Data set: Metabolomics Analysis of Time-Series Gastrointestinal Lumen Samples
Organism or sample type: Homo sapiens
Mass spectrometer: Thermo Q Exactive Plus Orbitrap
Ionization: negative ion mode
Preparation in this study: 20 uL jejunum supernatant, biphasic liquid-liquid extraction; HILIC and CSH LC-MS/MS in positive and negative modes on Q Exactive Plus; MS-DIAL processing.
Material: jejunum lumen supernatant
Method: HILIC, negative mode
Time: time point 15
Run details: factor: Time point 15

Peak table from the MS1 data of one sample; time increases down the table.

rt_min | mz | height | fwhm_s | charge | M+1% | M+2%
8.30 | 283.102 | 1.2e5 | 2 | 1 | 9 | -
8.30 | 461.224 | 7.4e4 | 1 | 1 | 26 | -
8.31 | 379.161 | 2.3e5 | 3 | 1 | 19 | -
8.31 | 110.984 | 2.0e5 | 1 | - | - | -
8.31 | 116.927 | 2.7e5 | 20 | - | - | -
8.31 | 115.919 | 1.6e5 | 25 | - | - | -
8.32 | 275.053 | 2.1e5 | 3 | 1 | 9 | 32
8.32 | 277.085 | 1.1e5 | 4 | 1 | 19 | -
8.32 | 89.023 | 3.3e5 | 2 | - | - | -
8.34 | 178.971 | 1.2e5 | 5 | - | - | -
8.35 | 110.984 | 4.2e5 | 4 | - | - | -
8.35 | 78.957 | 3.3e5 | 6 | - | - | -
8.35 | 316.150 | 2.1e5 | 2 | 1 | 15 | -
8.35 | 235.075 | 1.2e5 | 2 | - | - | -
8.35 | 353.107 | 9.5e4 | 5 | - | - | -
8.35 | 132.866 | 2.2e5 | 17 | - | - | -
8.35 | 127.050 | 1.6e5 | 2 | - | - | -
8.35 | 244.129 | 6.0e5 | 3 | 1 | 11 | -
8.35 | 215.103 | 2.4e5 | 10 | 1 | 9 | -
8.35 | 465.079 | 2.0e5 | 6 | - | - | -
8.35 | 118.049 | 1.2e5 | 1 | - | - | -
8.37 | 360.177 | 3.4e5 | 3 | 1 | 15 | -
8.37 | 74.023 | 1.2e5 | 2 | - | - | -
8.37 | 259.081 | 7.4e4 | 3 | 1 | 14 | -
8.37 | 388.171 | 7.3e4 | 3 | - | - | -
8.38 | 380.145 | 1.1e5 | 3 | 1 | 20 | -
8.39 | 186.037 | 4.0e5 | 5 | 1 | 6 | -
8.39 | 259.090 | 3.3e5 | 3 | 1 | 9 | -
8.39 | 138.969 | 2.6e5 | 2 | - | - | -
8.39 | 267.145 | 1.3e5 | 3 | 1 | 15 | -
8.39 | 320.064 | 1.1e5 | 3 | 1 | 8 | -
8.39 | 94.979 | 7.4e4 | 3 | - | - | -
8.40 | 163.060 | 5.5e5 | 32 | - | - | -
8.40 | 232.931 | 4.3e5 | 49 | - | - | -
8.40 | 264.122 | 3.1e5 | 3 | 1 | 10 | -
8.40 | 249.061 | 2.9e5 | 3 | 1 | 10 | -
8.40 | 75.007 | 2.6e5 | 3 | - | - | -
8.40 | 258.978 | 2.6e5 | 3 | - | - | -
8.40 | 74.023 | 2.4e5 | 3 | - | - | -
8.40 | 373.172 | 2.0e5 | 4 | 1 | 21 | -
